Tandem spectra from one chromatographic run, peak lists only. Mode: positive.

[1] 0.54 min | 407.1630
85.0286:4 113.0710:100 126.0546:5 213.1234:11 275.1247:10 310.1769:5

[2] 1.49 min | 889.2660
107.0492:24 170.9959:5 174.9918:5 193.0020:17 201.0078:5 219.0178:29 237.0283:15 277.0228:42 295.0339:42 383.0656:100 441.1085:12 459.0803:10 487.1111:9

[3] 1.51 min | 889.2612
107.0492:27 170.9966:5 174.9916:5 193.0019:13 219.0179:29 237.0286:15 277.0228:35 295.0337:38 383.0657:100 441.1098:15 459.0833:11 487.1117:8

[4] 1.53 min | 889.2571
107.0492:25 174.9917:6 193.0025:14 219.0179:27 237.0283:14 239.0234:5 277.0229:40 295.0337:42 383.0654:100 441.1071:11 459.0822:8 487.1111:11

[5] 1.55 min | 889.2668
107.0492:25 170.9963:7 174.9917:7 193.0019:15 219.0180:29 237.0283:18 247.0127:4 277.0229:42 295.0337:40 383.0652:100 441.1107:11 459.0801:9 487.1129:9

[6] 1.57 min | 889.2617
107.0492:24 170.9965:5 174.9922:8 193.0020:15 201.0061:5 219.0178:32 237.0284:16 239.0227:7 247.0129:5 277.0229:44 295.0334:43 383.0654:100 441.1101:14 459.0819:9 487.1106:10

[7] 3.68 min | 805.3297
98.9756:9 170.9974:7 197.0478:7 213.0441:25 215.0589:26 219.0180:100 237.0280:88 241.0742:9 341.0910:28 359.1020:8 367.1026:13 385.1190:9 399.1850:11 401.1617:11 415.1797:26 441.1957:12 459.2072:9 537.2543:12 699.3000:56 717.3169:95 745.3112:93 759.3278:100

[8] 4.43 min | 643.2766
98.9749:6 195.0332:9 197.0489:9 213.0436:38 215.0592:16 231.0543:8 241.0749:20 265.0734:7 283.0854:15 415.1777:7 431.1743:12 477.2198:4 519.2338:9 537.2523:7 583.2585:47 597.2739:100 601.2710:26 615.2848:39 638.3027:4

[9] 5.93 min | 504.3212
249.0672:6 263.0471:17 305.1306:18 319.1097:38 361.1928:43 375.1726:100 417.2557:18 431.2357:41 473.3174:13 487.2974:22

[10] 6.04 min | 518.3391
210.0640:4 263.0470:16 299.7500:4 319.1093:50 319.1433:5 375.1713:100 375.2101:10 394.7993:4 431.2305:40 487.2910:27 518.3381:8

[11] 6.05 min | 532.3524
263.0468:19 319.1095:38 319.1465:10 375.1706:100 375.2103:19 431.2296:31 487.2913:19 532.3537:22

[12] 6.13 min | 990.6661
91.8607:5 91.9149:5 107.0490:20 141.8967:4 149.0596:8 163.1121:26 205.1224:8 219.1750:65 259.1682:6 323.1518:6 458.0412:5 471.2019:100 499.9557:5 518.5985:6 527.2640:34 563.2278:21 583.3240:24 637.2657:9 747.2189:6

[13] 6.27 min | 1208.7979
159.0808:10 201.0912:60 215.1438:8 219.1750:17 257.1539:100 259.1695:18

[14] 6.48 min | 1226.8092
153.0548:4 163.1120:7 181.0496:13 191.1069:6 209.1174:41 219.1022:5 219.1746:27 237.1124:100 265.1798:5 293.1747:29

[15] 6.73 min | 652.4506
327.0780:17 383.1414:28 439.2037:53 495.2662:100 551.3293:46 607.3937:35

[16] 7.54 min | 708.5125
182.0110:4 182.0415:5 327.0777:5 328.0809:18 329.0868:6 383.1428:18 384.1451:37 385.1457:24 439.2056:15 440.2074:62 441.2105:50 495.2663:29 496.2696:100 497.2733:96 552.3372:35 553.3358:65 598.4898:5 608.3936:20 609.3992:69 635.5241:5 665.4630:58

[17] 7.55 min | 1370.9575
327.0780:11 383.1402:31 384.1429:8 439.2036:59 440.2078:28 495.2659:100 496.2694:55 551.3305:42 552.3322:29 607.3918:27 608.3961:29 663.4528:39 664.4574:34

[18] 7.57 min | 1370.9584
327.0767:7 383.1410:23 439.2037:50 495.2660:100 551.3286:55 607.3914:64 663.4547:94 708.5093:7

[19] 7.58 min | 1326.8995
327.0780:14 383.1407:38 384.1436:12 439.2035:57 440.2066:21 495.2659:100 496.2704:47 551.3273:49 552.3311:29 607.3907:47 608.3944:26 663.4547:28 664.4584:23

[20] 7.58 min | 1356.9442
103.9866:5 327.0812:7 383.1407:21 439.2039:44 440.2074:23 475.4861:5 495.2677:100 496.2716:52 505.7802:5 527.6700:5 551.3302:57 552.3336:33 607.3896:39 608.3918:34 609.6602:6 663.4516:54 664.4583:43 674.4645:5

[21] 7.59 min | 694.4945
327.0774:12 383.1405:30 439.2035:52 495.2663:100 551.3282:55 607.3913:51 663.4548:35

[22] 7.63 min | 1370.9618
327.0790:5 383.1403:20 384.1439:4 439.2039:67 440.2077:19 495.1979:5 495.2663:100 496.2692:50 551.3287:39 552.3335:27 607.3909:53 608.3976:36 663.4528:78 664.4558:69 708.5109:5 1264.2714:4

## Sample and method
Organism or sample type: Cucumis melo
Mass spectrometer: Q Exactive
Study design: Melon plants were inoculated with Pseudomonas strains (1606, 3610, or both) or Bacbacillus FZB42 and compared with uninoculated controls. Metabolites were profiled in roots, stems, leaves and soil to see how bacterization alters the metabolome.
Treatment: Pseudomonas 1606 and 3610 together
Material: root
Project: bacterized plants
